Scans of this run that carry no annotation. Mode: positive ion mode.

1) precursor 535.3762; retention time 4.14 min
strong (>30%): 126.023 148.004 480.274 481.280 520.269 535.375
medium (5-30%): 134.096 147.111 213.161 271.105 337.262 338.256 355.256 462.265 482.283 498.289 502.261 516.301 517.356 519.248 519.379 533.292

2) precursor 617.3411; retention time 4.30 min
strong (>30%): 519.382 520.382 615.322
medium (5-30%): 120.079 130.086 148.071 180.100 190.084 202.083 213.128 295.201 319.239 327.168 337.246 367.165 483.357 491.229 492.240 501.368 521.381 537.391 614.297

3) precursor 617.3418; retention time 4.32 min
strong (>30%): 519.379 520.380 537.385 615.319 617.339
medium (5-30%): 86.100 130.057 159.096 190.085 202.083 279.158 315.170 327.171 483.360 491.228 492.246 497.287 501.365 502.367 606.562 615.006 615.231

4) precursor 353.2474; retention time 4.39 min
strong (>30%): 351.211 353.245
medium (5-30%): 131.090 147.117 153.090 158.064 169.061 169.105 173.095 185.133 210.139 211.130 277.142 285.181 287.207 288.173 293.033 299.197 315.196 333.167 333.204 335.235

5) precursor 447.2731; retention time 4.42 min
strong (>30%): 447.270
medium (5-30%): 151.834 159.119 175.144 183.116 201.165 241.190 253.198 255.212 270.188 277.146 337.225 354.254 371.255 388.187 396.292 431.286 431.315 436.718 445.198 445.254 445.318

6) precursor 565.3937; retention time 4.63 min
strong (>30%): 565.394
medium (5-30%): 409.207 427.212 445.221 446.228 447.239 543.191 545.208 563.346
weak (<5%): 126.055 175.120 227.183 426.189 429.230 443.193 494.193 527.206 541.219 547.396 561.213 562.278 563.292

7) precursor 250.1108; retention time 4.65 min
strong (>30%): 182.050 203.146 250.108
medium (5-30%): 84.082 120.078 128.053 135.082 143.034 147.995 171.036 182.024 183.051 187.121 194.052 203.119 204.145 213.101 216.109 227.132 232.104 240.122 241.127

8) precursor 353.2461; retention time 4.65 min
strong (>30%): 353.245
medium (5-30%): 109.068 117.070 131.084 136.119 149.135 162.019 166.093 169.094 187.115 205.117 207.085 211.142 213.164 229.159 239.183 241.187 243.099 300.091 334.216 351.225 351.266

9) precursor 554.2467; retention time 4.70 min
strong (>30%): 554.244
medium (5-30%): 500.215 518.222 536.232
weak (<5%): 237.191 305.184 401.118 406.312 411.914 431.274 457.192 457.325 482.201 501.215 502.256 518.267 519.228 520.939 531.258 537.235 551.358 552.329

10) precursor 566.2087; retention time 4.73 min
strong (>30%): 427.213 445.225 543.193
medium (5-30%): 409.203 428.218 446.228 463.242 525.187 544.197 545.193
weak (<5%): 152.124 213.119 355.260 371.261 373.268 425.197 431.236 464.238 526.188 563.214 563.362 564.351

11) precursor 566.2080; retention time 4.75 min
strong (>30%): 445.225 543.193
medium (5-30%): 355.265 409.210 427.216 428.212 446.232 463.241 525.182 526.194 544.195 545.198
weak (<5%): 199.151 371.252 372.267 390.192 410.208 425.194 429.222 431.213 433.232 527.180

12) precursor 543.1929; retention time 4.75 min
strong (>30%): 409.203 445.227 525.181 543.194
medium (5-30%): 165.163 180.099 185.099 251.149 315.169 328.980 353.252 368.203 371.255 375.182 427.215 444.186 446.218 507.500 510.010 511.198 519.002 541.354

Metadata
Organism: Mus musculus
MS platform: maXis
Preparation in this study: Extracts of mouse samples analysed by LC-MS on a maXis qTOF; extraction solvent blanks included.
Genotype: Pigr knockout
Model: STAM
Data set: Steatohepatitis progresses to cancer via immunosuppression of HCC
